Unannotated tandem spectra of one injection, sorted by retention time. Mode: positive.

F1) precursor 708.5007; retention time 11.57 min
440.2166 / 16; 495.2682 / 100; 496.2693 / 24;
551.3276 / 87; 552.3396 / 36; 607.3973 / 28;
608.3909 / 22; 663.4523 / 66; 664.4570 / 35;
705.4755 / 26; 706.4349 / 18; 706.5253 / 22;
706.6044 / 14; 708.5099 / 82

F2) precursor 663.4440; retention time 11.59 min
383.1402 / 18; 383.1930 / 14; 393.3052 / 10;
396.2087 / 15; 438.2177 / 16; 439.2027 / 44;
495.2667 / 55; 496.2722 / 18; 551.3315 / 16;
586.5053 / 11; 607.3901 / 29; 659.3868 / 10;
661.4466 / 19; 663.4519 / 100

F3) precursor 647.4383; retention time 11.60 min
193.0455 / 9; 209.1416 / 7; 211.0610 / 7;
302.0732 / 6; 384.3742 / 7; 396.2137 / 7;
423.1954 / 13; 479.2611 / 10; 535.3215 / 15;
536.3328 / 12; 612.4294 / 8; 644.3732 / 7;
644.4894 / 7; 647.4465 / 100

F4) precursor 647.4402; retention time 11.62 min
226.9527 / 6; 349.1262 / 7; 349.3519 / 5;
423.2000 / 6; 535.3270 / 23; 536.3255 / 12;
610.8936 / 5; 643.5222 / 6; 644.4166 / 5;
644.4992 / 7; 644.8934 / 5; 645.4300 / 5;
645.4816 / 6; 647.4479 / 100

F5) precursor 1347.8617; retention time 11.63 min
226.9459 / 4; 430.9189 / 3; 546.6142 / 3;
663.4676 / 3; 674.0718 / 3; 683.2374 / 3;
683.4421 / 3; 685.4337 / 100; 686.2576 / 3;
686.4368 / 41; 686.6318 / 3; 687.4389 / 13;
750.5184 / 5; 1300.4126 / 3

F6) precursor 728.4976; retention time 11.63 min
685.4360 / 100; 686.4388 / 51; 687.4402 / 11;
688.4435 / 2

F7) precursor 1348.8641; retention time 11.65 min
685.4354 / 100; 686.4348 / 44; 686.8373 / 5;
687.4474 / 29; 703.4916 / 5; 708.4236 / 4;
728.4734 / 4; 755.5653 / 4; 772.5898 / 4;
788.7641 / 4; 942.4717 / 4; 976.4093 / 4;
1018.5414 / 4; 1274.0193 / 4

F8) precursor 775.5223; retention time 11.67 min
118.1227 / 47; 226.9537 / 50; 493.2753 / 68;
494.2841 / 41; 495.2994 / 78; 496.2946 / 96;
521.3043 / 100; 523.3249 / 54; 637.4107 / 49;
638.4017 / 48; 736.5308 / 40; 773.3867 / 81;
773.5181 / 42; 773.6577 / 52

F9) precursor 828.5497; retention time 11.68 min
162.1021 / 28; 164.1710 / 23; 166.8618 / 27;
230.9879 / 33; 233.1933 / 25; 235.1270 / 29;
291.2362 / 24; 353.2650 / 37; 407.2881 / 24;
433.3178 / 25; 770.5655 / 26; 825.4642 / 33;
826.6090 / 30; 828.5524 / 100

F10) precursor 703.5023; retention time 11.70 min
226.9535 / 39; 430.9154 / 100; 447.3178 / 29;
495.2636 / 53; 498.9033 / 35; 551.3228 / 61;
566.9047 / 33; 607.3785 / 36; 637.4072 / 53;
638.4155 / 34; 663.4535 / 29; 701.4031 / 39;
701.4774 / 35; 701.5900 / 45

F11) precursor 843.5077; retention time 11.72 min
291.1891 / 3; 323.1950 / 3; 497.3090 / 14;
498.3097 / 4; 519.2866 / 6; 520.2950 / 2;
585.4500 / 3; 775.5303 / 100; 776.5333 / 41;
777.5316 / 8; 778.5355 / 5; 783.5773 / 3;
797.5152 / 6; 841.6840 / 7

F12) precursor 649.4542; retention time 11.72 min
167.0978 / 10; 195.0692 / 10; 196.0619 / 9;
213.0743 / 28; 290.2106 / 10; 338.3735 / 11;
423.2048 / 13; 478.3275 / 12; 535.3239 / 33;
538.3353 / 10; 589.4527 / 12; 646.4927 / 12;
647.4398 / 68; 649.4611 / 100

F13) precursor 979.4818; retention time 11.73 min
226.9520 / 10; 315.2224 / 11; 431.2849 / 8;
519.2938 / 9; 537.2990 / 18; 775.5307 / 100;
776.5356 / 34; 777.5386 / 25; 797.5192 / 8;
798.5219 / 11; 933.4875 / 31; 934.4954 / 18;
935.4590 / 7; 935.5057 / 11

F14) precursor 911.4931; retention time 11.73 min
239.2391 / 3; 313.2720 / 4; 348.1398 / 3;
497.3095 / 12; 498.3138 / 6; 519.2875 / 5;
747.4890 / 3; 775.5308 / 100; 776.5345 / 56;
777.5353 / 13; 778.5423 / 4; 907.7041 / 3;
909.6323 / 5; 909.7943 / 4

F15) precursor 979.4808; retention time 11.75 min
226.9545 / 13; 299.0672 / 11; 497.3109 / 12;
498.3296 / 10; 519.2865 / 11; 537.3105 / 15;
559.2850 / 23; 775.5306 / 100; 776.5355 / 48;
777.5349 / 16; 797.5230 / 13; 798.5109 / 12;
933.4916 / 24; 934.4891 / 18

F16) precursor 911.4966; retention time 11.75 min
313.2757 / 4; 497.3122 / 8; 498.3124 / 4;
519.2911 / 7; 646.4760 / 4; 775.1517 / 4;
775.5322 / 100; 775.6364 / 6; 776.5314 / 42;
777.5359 / 27; 778.5322 / 6; 839.4902 / 4;
909.5867 / 5; 909.6283 / 7

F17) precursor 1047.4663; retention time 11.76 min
323.1885 / 10; 537.2990 / 8; 559.2771 / 8;
561.2877 / 8; 685.4467 / 10; 775.5313 / 100;
776.5356 / 37; 777.5330 / 8; 797.5195 / 12;
799.5301 / 10; 1001.4802 / 19; 1002.4959 / 10;
1045.6708 / 14; 1045.7648 / 8

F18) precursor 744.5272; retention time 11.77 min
233.0804 / 32; 244.1366 / 18; 251.0919 / 100;
252.0956 / 17; 269.1007 / 26; 270.1097 / 18;
308.1429 / 20; 515.3456 / 16; 575.3575 / 24;
684.5163 / 28; 687.4833 / 26; 688.4853 / 16;
742.5234 / 38; 744.5363 / 66

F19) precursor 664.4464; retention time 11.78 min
226.9509 / 28; 227.9539 / 9; 362.1930 / 10;
396.2141 / 17; 438.2256 / 10; 439.2206 / 10;
508.5420 / 10; 539.6173 / 9; 593.3797 / 10;
620.4495 / 9; 661.4528 / 26; 662.4525 / 40;
662.7486 / 10; 664.4529 / 100

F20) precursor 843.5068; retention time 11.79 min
430.9056 / 5; 497.3080 / 5; 519.2961 / 7;
585.4595 / 10; 775.5334 / 100; 775.6198 / 6;
776.5371 / 41; 777.5409 / 13; 797.5150 / 6;
839.4999 / 5; 840.4940 / 12; 840.7980 / 6;
841.5069 / 6; 841.6935 / 36

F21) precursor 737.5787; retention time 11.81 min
158.9621 / 6; 226.9505 / 7; 362.9282 / 4;
409.1898 / 4; 430.9172 / 11; 491.4019 / 4;
665.4653 / 4; 702.8683 / 4; 733.5496 / 5;
734.5612 / 4; 735.3961 / 5; 735.5015 / 9;
735.5574 / 9; 737.5885 / 100

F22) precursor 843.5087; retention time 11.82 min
226.9527 / 15; 291.1936 / 20; 365.2656 / 10;
497.3038 / 10; 585.4424 / 18; 637.4121 / 12;
775.5337 / 100; 776.5341 / 69; 777.5364 / 28;
778.5410 / 8; 839.4949 / 17; 840.4879 / 16;
841.5100 / 14; 841.6920 / 23

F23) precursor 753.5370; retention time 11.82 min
226.9531 / 22; 493.2919 / 17; 495.2901 / 31;
634.5509 / 18; 680.4530 / 21; 685.4442 / 19;
711.4033 / 18; 712.3856 / 17; 749.5154 / 84;
750.5211 / 60; 750.5820 / 19; 750.6177 / 27;
751.5308 / 100; 751.6133 / 20

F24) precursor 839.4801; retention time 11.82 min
226.9526 / 67; 291.1928 / 22; 294.9380 / 16;
362.9276 / 36; 430.9081 / 18; 497.3032 / 23;
498.8999 / 16; 566.8871 / 27; 775.5316 / 100;
776.5298 / 45; 836.6786 / 21; 837.4831 / 51;
837.7358 / 17; 839.4866 / 67

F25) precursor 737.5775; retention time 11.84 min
158.9621 / 22; 226.9516 / 45; 344.2489 / 17;
430.9127 / 33; 469.2698 / 43; 494.5627 / 17;
661.5600 / 18; 669.4269 / 22; 670.4576 / 19;
733.5504 / 17; 734.8385 / 17; 735.4364 / 16;
735.4915 / 100; 735.5660 / 39

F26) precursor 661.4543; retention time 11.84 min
149.0657 / 5; 179.0697 / 7; 208.0722 / 5;
321.1918 / 5; 377.1936 / 13; 397.2112 / 7;
437.2113 / 12; 536.4724 / 5; 549.3408 / 16;
550.3390 / 8; 551.3484 / 8; 628.8931 / 6;
657.3826 / 7; 661.4642 / 100

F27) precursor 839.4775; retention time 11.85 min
226.9528 / 77; 291.1958 / 14; 362.9228 / 21;
430.9146 / 22; 497.3131 / 21; 509.2160 / 15;
551.5091 / 14; 585.4460 / 34; 634.8919 / 14;
637.4098 / 20; 702.8765 / 20; 775.5252 / 100;
776.5355 / 19; 837.4724 / 22

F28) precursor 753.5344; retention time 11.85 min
164.0789 / 10; 179.1192 / 9; 261.2223 / 9;
338.2825 / 10; 379.9275 / 10; 441.3589 / 10;
447.8905 / 11; 495.2925 / 10; 524.3322 / 9;
749.5105 / 13; 750.5108 / 31; 750.6655 / 12;
751.5294 / 100; 753.5439 / 30

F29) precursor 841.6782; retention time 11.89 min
226.9501 / 47; 430.9128 / 43; 498.8990 / 15;
566.8892 / 17; 585.4487 / 15; 634.8773 / 25;
637.3994 / 21; 702.8602 / 28; 775.5298 / 100;
776.5355 / 44; 777.5369 / 20; 839.4957 / 91;
839.6578 / 16; 841.6862 / 97

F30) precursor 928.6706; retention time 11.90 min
146.1211 / 25; 226.9527 / 45; 323.1129 / 73;
324.1183 / 37; 362.9232 / 24; 699.4852 / 33;
759.4856 / 24; 816.5538 / 41; 869.6107 / 30;
871.6278 / 25; 872.6347 / 26; 926.6564 / 31;
926.8632 / 27; 928.6818 / 100

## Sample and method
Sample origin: Cyanobacteria
Instrument: maXis
Preparation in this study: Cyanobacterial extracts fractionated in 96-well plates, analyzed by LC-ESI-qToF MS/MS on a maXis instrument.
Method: LC-ESI-qToF MS/MS, maXis
Project: Cyanobacteria
